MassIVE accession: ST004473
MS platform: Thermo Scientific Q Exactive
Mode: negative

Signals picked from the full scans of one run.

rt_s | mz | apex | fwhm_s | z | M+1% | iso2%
503 | 217.999 | 2.0e5 | 13 | - | - | -
505 | 141.070 | 1.6e5 | 7 | - | - | -
505 | 336.136 | 7.5e4 | 16 | 1 | 32 | -
505 | 240.964 | 4.5e4 | 20 | - | - | -
506 | 305.018 | 7.7e4 | 12 | - | - | -
506 | 280.957 | 4.2e4 | 19 | - | - | -
508 | 256.996 | 7.6e4 | 27 | - | - | -
509 | 223.020 | 1.6e5 | 80 | - | - | -
509 | 143.991 | 1.1e5 | 51 | - | - | -
509 | 90.971 | 9.5e4 | 23 | - | - | -
511 | 246.981 | 1.1e5 | 48 | - | - | -
511 | 139.015 | 6.7e4 | 19 | - | - | -
511 | 286.974 | 5.0e4 | 51 | - | - | -
512 | 204.971 | 2.0e5 | 54 | - | - | -
512 | 162.960 | 1.8e5 | 57 | - | - | -
512 | 228.932 | 1.4e5 | 55 | - | - | -
512 | 322.968 | 4.1e4 | 35 | - | - | -
513 | 152.996 | 4.3e5 | 12 | - | - | -
513 | 141.071 | 1.7e5 | 17 | - | - | -
516 | 147.031 | 4.5e4 | 14 | - | - | -
516 | 136.862 | 4.3e4 | 40 | - | - | -
518 | 160.062 | 1.5e5 | 14 | - | - | -
518 | 72.009 | 6.4e4 | 94 | - | - | -
518 | 331.029 | 5.9e4 | 16 | - | - | -
518 | 151.061 | 5.4e4 | 23 | - | - | -
518 | 283.023 | 5.1e4 | 10 | - | - | -
518 | 114.936 | 3.9e4 | 17 | - | - | -
519 | 156.991 | 4.4e5 | 95 | 1 | 7 | -
519 | 285.086 | 4.2e5 | 15 | 1 | 20 | -
519 | 105.989 | 3.6e5 | 101 | - | - | -
519 | 225.064 | 3.1e5 | 14 | 1 | 15 | -
519 | 307.068 | 1.2e5 | 10 | - | - | -
519 | 310.028 | 9.6e4 | 27 | - | - | -
519 | 158.939 | 5.6e4 | 21 | - | - | -
519 | 166.081 | 4.1e4 | 31 | - | - | -
521 | 142.066 | 3.4e5 | 13 | - | - | -
521 | 249.049 | 3.2e5 | 23 | - | - | -
521 | 253.033 | 1.8e5 | 20 | - | - | -
521 | 286.067 | 1.8e5 | 21 | - | - | -
521 | 140.964 | 1.7e5 | 21 | - | - | -
521 | 261.041 | 1.6e5 | 14 | 1 | 17 | 33
521 | 204.079 | 1.4e5 | 11 | - | - | -
521 | 262.048 | 1.2e5 | 18 | - | - | -
521 | 328.078 | 1.0e5 | 20 | - | - | -
521 | 218.093 | 8.7e4 | 62 | - | - | -
521 | 288.060 | 7.2e4 | 14 | - | - | -
521 | 72.993 | 6.3e4 | 37 | - | - | -
521 | 299.070 | 6.2e4 | 11 | - | - | -
521 | 338.037 | 5.9e4 | 14 | - | - | -
521 | 278.000 | 5.7e4 | 18 | - | - | -
521 | 427.118 | 5.5e4 | 14 | - | - | -
521 | 407.172 | 4.2e4 | 10 | - | - | -
521 | 80.917 | 3.9e4 | 124 | - | - | -
522 | 126.905 | 4.4e5 | 98 | - | - | -
522 | 248.054 | 2.1e5 | 20 | - | - | -
522 | 74.024 | 2.0e5 | 21 | - | - | -
522 | 224.027 | 9.0e4 | 18 | - | - | -
522 | 115.007 | 7.2e4 | 122 | - | - | -
522 | 91.031 | 6.7e4 | 15 | - | - | -
522 | 200.174 | 6.1e4 | 105 | - | - | -
522 | 484.102 | 6.1e4 | 14 | - | - | -
522 | 130.066 | 5.7e4 | 16 | - | - | -
522 | 168.030 | 5.3e4 | 24 | - | - | -
522 | 449.084 | 4.6e4 | 11 | - | - | -
522 | 145.087 | 4.4e4 | 66 | - | - | -
523 | 260.059 | 3.5e5 | 14 | 1 | 8 | -
523 | 329.151 | 3.4e5 | 10 | 1 | 21 | -
523 | 125.900 | 2.9e5 | 20 | - | - | -
523 | 390.144 | 2.8e5 | 10 | 1 | 25 | -
523 | 368.161 | 1.7e5 | 10 | 1 | 33 | -
523 | 134.866 | 1.6e5 | 45 | - | - | -
523 | 280.012 | 1.4e5 | 18 | - | - | -
523 | 146.061 | 1.3e5 | 20 | - | - | -
523 | 550.149 | 8.8e4 | 7 | - | - | -
523 | 302.106 | 8.7e4 | 13 | - | - | -
523 | 429.154 | 7.7e4 | 11 | - | - | -
523 | 159.092 | 6.5e4 | 15 | - | - | -
523 | 341.031 | 6.4e4 | 11 | - | - | -
523 | 282.008 | 6.4e4 | 15 | - | - | -
523 | 114.936 | 6.4e4 | 11 | - | - | -
523 | 411.141 | 5.4e4 | 14 | - | - | -
523 | 147.946 | 5.3e4 | 21 | - | - | -
523 | 157.077 | 5.1e4 | 21 | - | - | -
523 | 379.044 | 5.0e4 | 11 | - | - | -
523 | 577.204 | 4.9e4 | 8 | - | - | -
523 | 120.987 | 4.1e4 | 50 | - | - | -
523 | 367.106 | 3.9e4 | 10 | - | - | -
525 | 322.061 | 3.2e5 | 18 | 1 | 18 | -
525 | 222.030 | 2.7e5 | 21 | - | - | -
525 | 165.142 | 2.3e5 | 10 | - | - | -
525 | 306.083 | 2.2e5 | 23 | - | - | -
525 | 203.174 | 1.6e5 | 13 | - | - | -
525 | 280.050 | 1.4e5 | 21 | - | - | -
525 | 391.125 | 1.2e5 | 14 | - | - | -
525 | 136.863 | 1.2e5 | 21 | - | - | -
525 | 385.070 | 9.1e4 | 11 | - | - | -
525 | 162.020 | 9.0e4 | 51 | - | - | -
525 | 412.126 | 8.2e4 | 17 | - | - | -
525 | 433.135 | 7.8e4 | 8 | - | - | -
525 | 232.069 | 6.9e4 | 28 | - | - | -
